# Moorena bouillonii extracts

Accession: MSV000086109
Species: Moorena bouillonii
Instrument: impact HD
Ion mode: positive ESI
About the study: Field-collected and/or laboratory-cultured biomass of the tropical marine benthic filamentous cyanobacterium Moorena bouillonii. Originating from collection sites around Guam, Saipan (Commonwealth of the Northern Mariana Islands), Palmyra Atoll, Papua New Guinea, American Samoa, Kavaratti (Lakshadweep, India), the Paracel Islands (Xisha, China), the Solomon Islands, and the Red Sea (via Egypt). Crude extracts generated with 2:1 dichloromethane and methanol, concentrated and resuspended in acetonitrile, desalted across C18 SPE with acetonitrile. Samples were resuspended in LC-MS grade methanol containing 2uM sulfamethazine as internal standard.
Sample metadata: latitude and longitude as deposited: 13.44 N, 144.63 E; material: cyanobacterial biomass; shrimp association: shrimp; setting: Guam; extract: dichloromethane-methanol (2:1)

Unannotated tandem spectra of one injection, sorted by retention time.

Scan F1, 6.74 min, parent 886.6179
224.1484 8
394.3413 3
491.2957 11
618.3976 9
619.4027 4
632.3890 19
633.3937 8
731.4828 8
732.4847 4
886.6176 100

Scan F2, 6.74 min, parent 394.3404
134.0717 15
135.0753 2
322.2437 2
323.2507 3
324.2540 1
394.3404 100

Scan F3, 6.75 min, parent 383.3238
69.0360 22
81.0378 6
97.0351 76
109.0369 100
110.0403 7
111.0892 29
123.0541 15
145.0773 6
271.1937 8
383.3221 43

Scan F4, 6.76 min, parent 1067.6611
224.1476 8
262.1288 3
376.2005 2
503.3063 3
616.3919 8
617.3956 2
1031.6843 5
1032.6884 3
1033.6851 2
1067.6605 100

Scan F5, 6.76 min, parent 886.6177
224.1482 8
377.2245 4
491.2942 10
618.3969 8
619.4036 4
632.3880 61
633.3923 21
634.3951 4
731.4837 9
886.6177 100

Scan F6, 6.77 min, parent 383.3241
69.0358 27
81.0380 6
97.0354 78
109.0367 100
110.0407 7
111.0893 23
123.0549 12
271.1926 7
299.3043 6
383.3236 34

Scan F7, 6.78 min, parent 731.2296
651.1964 37
652.1993 15
653.1962 36
654.1993 16
679.1929 20
681.1906 18
711.2198 93
712.2230 41
713.2184 100
714.2212 46

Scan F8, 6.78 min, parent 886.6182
224.1481 8
394.3421 4
491.2936 4
618.3979 4
632.3877 100
633.3905 37
634.3939 8
731.4836 3
886.6180 43

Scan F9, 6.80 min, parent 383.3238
69.0357 27
81.0378 10
95.0556 6
97.0352 80
109.0369 100
110.0402 10
111.0893 30
123.0543 14
271.1920 6
383.3237 39

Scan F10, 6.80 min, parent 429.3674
149.0731 10
163.0900 16
165.0696 100
166.0732 11
175.0912 6
177.0707 16
191.0876 17
205.1041 14
219.1206 9
429.3667 13

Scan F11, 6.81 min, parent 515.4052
105.0405 5
193.1008 100
194.1046 11
235.0775 8
237.0937 15
496.4107 4
512.5157 15
513.5197 6

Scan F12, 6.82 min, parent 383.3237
69.0361 33
81.0382 8
97.0351 70
98.0395 5
109.0368 100
110.0398 7
111.0894 21
123.0547 14
271.1920 6
383.3230 42

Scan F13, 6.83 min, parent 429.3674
149.0730 13
163.0896 19
165.0694 100
166.0732 12
175.0911 7
177.0708 18
191.0876 18
205.1045 17
219.1214 10
429.3660 13

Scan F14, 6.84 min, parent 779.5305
223.0468 7
224.1486 34
355.0605 19
357.0599 6
359.0208 8
495.2896 65
496.2926 14
776.6676 6
777.6675 8
779.5303 100

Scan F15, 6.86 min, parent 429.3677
149.0732 12
163.0901 19
165.0694 100
166.0732 11
175.0912 7
177.0706 19
191.0874 18
205.1046 15
219.1210 8
429.3671 15

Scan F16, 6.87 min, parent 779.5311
224.1482 25
355.0606 6
495.2880 57
496.2953 14
701.5461 5
776.6586 27
777.5375 7
777.6055 11
777.6693 18
779.5301 100

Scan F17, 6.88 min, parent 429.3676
149.0734 12
163.0895 15
165.0696 100
166.0735 11
177.0707 17
191.0870 15
205.1041 15
219.1214 8
396.2068 7
429.3674 10

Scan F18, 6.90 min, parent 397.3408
97.0348 7
109.0362 17
109.0752 6
121.0734 7
134.0727 12
175.0907 8
199.1313 7
362.2410 10
394.3403 67
395.3408 100

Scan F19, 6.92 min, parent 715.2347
613.1628 15
634.3162 48
635.3188 22
653.2150 27
655.2124 23
671.1876 29
673.1895 29
712.6989 20
713.2357 100
715.2335 90

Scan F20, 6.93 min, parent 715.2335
611.1667 20
613.1638 17
634.3157 48
635.3195 23
653.2104 25
655.2112 28
671.1884 34
673.1873 40
713.2353 100
715.2336 100

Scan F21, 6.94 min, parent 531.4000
105.0416 11
119.0593 13
171.0959 13
191.0851 100
192.0891 14
209.0972 21
253.0905 19
444.3731 12
528.5478 40
529.5511 20

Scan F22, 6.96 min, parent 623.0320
331.9444 11
393.9632 24
413.9713 13
415.9666 13
455.9829 19
475.9905 21
477.9851 36
540.0042 90
558.0156 30
623.0311 100

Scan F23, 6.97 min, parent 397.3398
69.0356 15
83.0537 17
97.0354 71
107.0565 9
109.0371 100
134.0717 19
313.3209 15
394.3397 33
395.3432 50
397.3400 47

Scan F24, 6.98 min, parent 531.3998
105.0419 10
119.0587 10
145.0788 8
171.0955 9
191.0850 100
192.0889 12
209.0981 15
253.0897 16
528.5468 35
529.5511 19

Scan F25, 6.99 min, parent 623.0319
331.9454 10
393.9640 20
413.9710 12
415.9666 12
455.9831 16
475.9900 20
477.9856 32
540.0040 88
558.0154 25
623.0316 100

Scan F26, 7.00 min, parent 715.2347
611.1655 19
634.3155 55
635.3181 23
653.2121 27
655.2103 26
671.1873 32
673.1849 28
674.1885 14
713.2352 100
715.2339 98

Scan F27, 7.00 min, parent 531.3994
119.0587 12
145.0776 14
161.1108 10
171.0966 10
191.0852 100
192.0882 14
209.0979 12
253.0905 14
528.5490 43
529.5522 19

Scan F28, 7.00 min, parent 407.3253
83.0546 13
109.0727 9
209.1135 7
241.1435 8
253.1443 19
268.1689 100
269.1729 23
362.3703 22
390.3654 9
407.3245 67

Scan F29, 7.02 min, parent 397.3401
69.0357 23
83.0542 14
97.0354 80
109.0368 100
123.0543 13
312.3148 26
313.3209 12
394.3404 13
395.3441 19
397.3391 51

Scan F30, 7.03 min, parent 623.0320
393.9644 16
413.9701 11
415.9667 12
455.9824 13
475.9899 19
477.9855 31
540.0043 85
541.0070 9
558.0148 27
623.0310 100

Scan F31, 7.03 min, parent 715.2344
355.0617 30
634.3137 57
635.3185 25
653.2147 48
655.2149 37
671.1894 39
712.6954 56
713.2352 100
713.7056 30
715.2325 89

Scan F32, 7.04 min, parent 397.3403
69.0359 21
83.0540 18
97.0354 82
109.0369 100
110.0408 7
123.0541 11
312.3161 13
394.3404 11
395.3432 15
397.3395 53

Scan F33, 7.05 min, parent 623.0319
393.9647 17
413.9713 12
415.9677 11
455.9834 14
475.9893 16
477.9854 30
540.0043 82
541.0067 9
558.0151 27
623.0318 100

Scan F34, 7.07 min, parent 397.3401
69.0356 22
83.0537 22
97.0351 81
109.0367 100
110.0411 10
123.0536 9
312.3157 15
394.3414 12
395.3420 17
397.3396 57

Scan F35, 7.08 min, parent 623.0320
393.9635 14
413.9701 10
415.9667 10
455.9833 14
475.9901 15
477.9864 30
540.0038 78
541.0085 9
558.0155 25
623.0316 100

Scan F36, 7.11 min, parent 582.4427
119.0591 72
121.0742 63
145.0767 80
153.1049 86
157.0777 100
159.0952 76
171.0954 81
173.1122 70
183.0969 74
197.1141 64

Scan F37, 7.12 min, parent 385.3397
95.0558 8
97.0352 58
109.0370 100
110.0405 8
123.0541 17
147.0934 6
159.0948 7
163.0908 6
367.3282 11
385.3392 32

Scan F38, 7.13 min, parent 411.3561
95.0556 8
97.0355 49
109.0370 100
110.0407 8
123.0544 15
159.0946 8
185.1133 8
313.2405 11
409.3379 9
411.3566 35

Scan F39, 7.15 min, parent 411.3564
97.0350 65
109.0367 100
109.0734 9
121.0741 9
123.0544 14
145.0782 8
147.0945 10
159.0940 8
409.3409 12
411.3559 29

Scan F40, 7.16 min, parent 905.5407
567.2157 49
568.2179 15
569.2152 23
626.2307 30
627.2362 100
628.2377 37
629.2377 36
649.3003 15
667.3135 15
905.5388 87

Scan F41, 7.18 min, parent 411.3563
97.0352 65
109.0370 100
109.0735 9
110.0405 9
123.0546 18
133.0763 9
135.0928 9
147.0941 9
409.3396 9
411.3564 32

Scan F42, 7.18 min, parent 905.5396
224.1473 15
567.2152 51
568.2181 18
569.2138 17
626.2299 30
627.2361 100
628.2372 43
629.2354 33
630.2364 11
905.5387 75

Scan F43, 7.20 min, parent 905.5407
224.1477 13
567.2148 56
568.2165 17
569.2128 19
626.2296 34
627.2366 100
628.2386 45
629.2361 41
649.3040 12
905.5395 77

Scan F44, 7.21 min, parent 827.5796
117.0429 3
224.1485 7
445.2881 4
473.3203 2
572.3887 3
587.3898 10
588.3967 3
714.4951 5
715.5016 3
827.5791 100

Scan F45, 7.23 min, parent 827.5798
224.1488 8
445.2870 6
473.3219 4
572.3917 3
587.3895 11
588.3938 3
714.4873 4
715.4946 2
825.6791 2
827.5792 100

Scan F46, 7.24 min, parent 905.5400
224.1494 16
567.2137 54
568.2190 17
569.2122 22
626.2307 35
627.2363 100
628.2361 41
629.2355 40
885.5215 17
905.5385 88

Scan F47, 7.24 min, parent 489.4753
110.0560 8
151.0996 8
166.1257 13
198.1169 15
207.1677 8
221.1847 5
486.4970 3
487.3335 3
487.4099 3
489.4745 100

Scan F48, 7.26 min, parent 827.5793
224.1484 7
445.2896 5
446.2962 2
473.3206 3
572.3917 3
587.3911 10
588.3929 4
714.4958 4
715.4997 2
827.5795 100

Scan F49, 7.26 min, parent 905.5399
224.1480 14
567.2148 57
568.2162 21
569.2105 17
626.2291 32
627.2366 100
628.2371 50
629.2349 42
885.5197 15
905.5407 90

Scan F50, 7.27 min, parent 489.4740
110.0564 6
151.1000 7
166.1251 9
198.1173 12
207.1696 6
221.1865 2
419.3993 3
420.3963 2
487.3552 2
489.4742 100

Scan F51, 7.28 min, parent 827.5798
224.1477 8
445.2893 6
446.2905 2
473.3208 2
572.3945 3
587.3926 10
588.3948 4
714.4932 4
715.5004 2
827.5793 100

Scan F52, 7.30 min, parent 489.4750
110.0560 5
151.1006 8
166.1260 12
198.1173 12
207.1686 7
221.1835 3
419.3959 6
487.3473 3
487.5001 3
489.4750 100

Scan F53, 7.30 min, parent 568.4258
119.0585 68
121.0747 100
133.0765 87
145.0773 95
157.0800 87
159.0954 89
161.1104 80
171.0970 68
173.1110 94
287.1279 80

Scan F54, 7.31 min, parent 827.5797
224.1481 7
445.2898 7
446.2927 2
473.3217 2
572.3917 4
587.3918 11
588.3946 4
714.4939 5
715.4965 2
827.5792 100

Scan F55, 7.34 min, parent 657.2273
344.2124 18
576.3073 51
577.3094 20
613.1807 54
614.1845 22
615.1782 46
654.6517 25
655.2295 98
655.6572 17
657.2265 100

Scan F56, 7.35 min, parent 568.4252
119.0593 82
121.0751 79
123.0911 71
133.0755 100
145.0769 93
151.0889 86
157.0781 81
171.0957 79
197.1134 96
287.1298 70

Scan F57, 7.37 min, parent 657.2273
576.3085 51
577.3132 26
613.1807 45
614.1823 23
615.1788 46
616.1809 18
654.6514 31
655.2272 100
655.6566 20
657.2270 86

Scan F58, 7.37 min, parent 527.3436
105.0414 2
217.0662 2
233.1054 2
415.2141 4
456.2531 3
488.2512 3
511.4555 3
524.4638 23
525.4612 7
527.3429 100

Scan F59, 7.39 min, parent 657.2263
237.0642 24
576.3076 53
577.3107 25
613.1802 51
614.1818 23
615.1793 54
616.1802 21
654.6536 26
655.2277 98
657.2256 100

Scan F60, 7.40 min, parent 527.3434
105.0420 3
187.0551 2
217.0670 4
274.1636 2
350.3682 2
415.2118 4
511.4601 4
524.4640 20
525.4550 6
527.3427 100

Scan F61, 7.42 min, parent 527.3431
187.0547 4
251.1984 4
350.3670 3
364.3864 4
415.2146 4
456.2516 5
511.4590 4
524.4637 26
525.4526 7
527.3441 100

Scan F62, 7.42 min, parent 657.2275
237.0639 83
344.2106 27
576.3091 53
613.1811 58
615.1800 42
654.6097 37
654.6544 71
655.2280 100
655.6517 39
657.2276 95

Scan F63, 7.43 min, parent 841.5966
224.1471 5
459.3088 2
487.3333 2
533.2512 3
592.2686 4
593.2765 12
594.2789 4
601.4067 7
728.5120 3
841.5950 100

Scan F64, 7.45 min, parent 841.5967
224.1483 9
459.3083 6
533.2527 4
592.2662 5
593.2756 12
594.2734 4
601.4081 12
602.4113 4
728.5079 5
841.5967 100

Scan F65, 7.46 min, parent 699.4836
311.2836 29
312.2865 8
613.4445 23
614.4476 11
660.4902 6
696.4804 5
696.6580 8
697.5272 8
697.6342 7
699.4816 100

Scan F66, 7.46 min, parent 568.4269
109.0734 63
119.0577 86
121.0744 83
133.0759 90
145.0784 100
147.0940 71
157.0781 66
205.1422 65
565.4227 67
566.4230 66

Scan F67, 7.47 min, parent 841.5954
224.1473 7
459.3042 5
487.3362 3
586.4098 3
592.2679 3
593.2729 6
601.4085 8
602.4100 4
728.5069 4
841.5941 100

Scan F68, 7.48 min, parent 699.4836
311.2836 35
312.2869 9
444.3044 5
613.4432 26
614.4502 9
696.6538 12
697.5127 6
697.5615 9
697.6551 9
699.4832 100

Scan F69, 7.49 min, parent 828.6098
117.0426 3
224.1482 5
262.1279 7
376.2027 5
503.3057 5
588.4254 5
616.3932 4
825.6273 4
825.6945 3
828.6090 100

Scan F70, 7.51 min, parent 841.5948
224.1479 7
225.1524 1
459.3054 4
487.3360 2
586.4073 3
601.4084 9
602.4084 3
728.5085 4
729.5117 2
841.5945 100

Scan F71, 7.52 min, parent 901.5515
520.2422 17
567.2141 52
568.2181 16
593.2754 34
625.2675 24
626.2306 30
627.2366 100
628.2390 29
869.5286 17
901.5518 45

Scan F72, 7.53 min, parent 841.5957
224.1484 7
459.3027 5
460.3061 2
487.3379 2
586.4071 3
601.4078 10
602.4141 3
728.5107 4
729.5160 2
841.5949 100

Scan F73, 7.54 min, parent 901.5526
520.2434 22
567.2142 49
592.2634 23
593.2755 53
625.2661 20
626.2291 32
627.2368 100
628.2401 31
869.5230 27
901.5538 52

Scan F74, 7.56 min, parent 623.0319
310.2271 14
393.9651 19
413.9723 12
455.9821 17
475.9905 21
477.9856 35
540.0040 87
558.0147 24
620.6091 14
623.0319 100

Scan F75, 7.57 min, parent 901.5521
533.2512 17
567.2152 56
593.2765 41
594.2816 17
625.2663 36
626.2314 35
627.2374 100
628.2393 27
869.5242 23
901.5519 59

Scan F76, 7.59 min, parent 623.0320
310.2282 13
393.9634 19
415.9684 11
455.9845 17
475.9890 22
477.9858 33
540.0036 92
558.0156 26
620.6082 15
623.0315 100

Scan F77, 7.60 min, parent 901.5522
567.2151 62
568.2189 16
593.2737 36
625.2660 56
626.2335 35
627.2382 100
628.2406 35
869.5291 24
885.5599 20
901.5519 33

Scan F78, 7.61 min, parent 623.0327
331.9438 10
393.9632 14
415.9662 13
455.9839 14
475.9907 16
477.9864 30
540.0035 81
558.0171 26
620.6073 15
623.0325 100

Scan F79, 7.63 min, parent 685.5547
311.2824 9
398.2764 17
412.1993 8
434.2535 12
646.4774 13
648.4791 9
682.6450 11
683.5383 13
683.6248 8
685.5548 100

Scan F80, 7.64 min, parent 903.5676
538.2556 27
565.2446 24
567.2148 50
625.2661 77
626.2322 34
626.2627 33
627.2369 100
628.2390 38
629.2349 26
903.5681 62

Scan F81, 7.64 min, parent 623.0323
393.9629 15
413.9726 11
455.9825 14
475.9901 18
477.9853 33
540.0046 90
541.0065 11
558.0157 27
620.6118 13
623.0309 100

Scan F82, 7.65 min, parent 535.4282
105.0421 88
119.0583 100
121.0745 89
133.0754 74
145.0776 70
147.0933 83
157.0790 70
171.0977 53
177.1436 51
197.1145 57

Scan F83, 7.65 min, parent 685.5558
646.4844 11
648.4835 9
682.4618 8
682.5309 8
682.6019 11
682.6420 15
683.4664 7
683.5356 15
683.6146 9
685.5562 100

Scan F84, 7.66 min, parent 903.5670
538.2549 22
565.2438 23
567.2151 55
568.2175 19
625.2670 70
626.2328 35
627.2369 100
628.2383 38
629.2344 27
903.5673 58

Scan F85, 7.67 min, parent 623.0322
393.9639 17
413.9709 12
455.9812 15
475.9897 15
477.9851 31
540.0042 83
541.0081 11
558.0168 28
620.6101 17
623.0320 100

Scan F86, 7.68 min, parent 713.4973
422.2214 7
627.4605 22
628.4655 9
629.5491 5
710.5571 7
710.6415 6
710.6777 8
711.5549 7
711.6574 5
713.4985 100

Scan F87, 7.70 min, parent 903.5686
538.2547 25
565.2448 23
567.2146 58
625.2657 76
626.2310 36
626.2637 29
627.2365 100
628.2362 39
629.2356 25
903.5666 64

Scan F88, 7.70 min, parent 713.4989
105.0413 7
627.4608 20
628.4607 11
629.5471 8
653.2119 6
710.5571 8
710.6656 8
711.5857 11
711.6813 7
713.4977 100

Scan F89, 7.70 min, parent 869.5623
224.1490 7
533.2525 5
534.2592 3
591.2597 67
592.2645 42
593.2720 27
594.2759 10
636.4998 4
867.5475 9
869.5621 100

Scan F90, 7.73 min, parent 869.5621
224.1474 7
533.2552 5
591.2610 62
592.2629 26
593.2717 16
594.2839 10
636.4943 4
867.5439 8
867.6022 3
869.5605 100

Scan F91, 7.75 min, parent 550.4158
119.0593 50
121.0743 44
133.0401 64
145.0780 67
157.0786 42
159.0944 43
171.0959 50
185.1130 39
548.4459 93
548.5143 100

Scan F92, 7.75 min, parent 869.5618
224.1470 6
533.2537 4
534.2551 3
591.2598 53
592.2640 27
593.2699 21
594.2742 9
636.4912 3
867.5447 7
869.5617 100

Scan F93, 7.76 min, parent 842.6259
224.1464 8
262.1290 7
376.2040 6
503.3056 3
602.4285 4
616.3998 4
617.3989 3
729.5465 3
829.5304 3
842.6261 100

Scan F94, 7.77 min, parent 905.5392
567.2145 53
568.2177 17
569.2139 16
625.2657 12
626.2291 30
627.2368 100
628.2368 35
629.2346 35
903.5669 13
905.5386 71

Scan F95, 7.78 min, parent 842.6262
224.1492 4
262.1273 9
376.2029 6
574.4045 2
602.4379 4
616.3978 5
617.3913 3
729.5425 4
829.5346 4
842.6266 100

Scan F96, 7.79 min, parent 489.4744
110.0570 3
151.1002 8
166.1261 12
198.1181 9
207.1679 8
419.3927 4
486.5010 3
487.3651 4
487.4084 5
489.4736 100

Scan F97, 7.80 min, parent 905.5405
567.2148 54
568.2180 18
569.2148 17
625.2678 14
626.2294 34
627.2372 100
628.2375 46
629.2357 33
903.5686 14
905.5386 68

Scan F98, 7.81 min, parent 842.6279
224.1486 5
262.1292 6
376.2042 6
503.3033 5
504.3072 3
574.4099 3
602.4396 3
616.4014 3
840.6290 3
842.6261 100

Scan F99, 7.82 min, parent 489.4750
110.0552 5
151.0990 9
166.1256 15
198.1186 9
207.1685 7
419.3966 4
486.5043 5
487.3588 5
487.4080 7
489.4746 100

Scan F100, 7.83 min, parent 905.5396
567.2150 51
568.2186 17
569.2131 16
591.2596 18
592.2603 13
626.2283 31
627.2371 100
628.2373 40
629.2344 39
905.5384 76
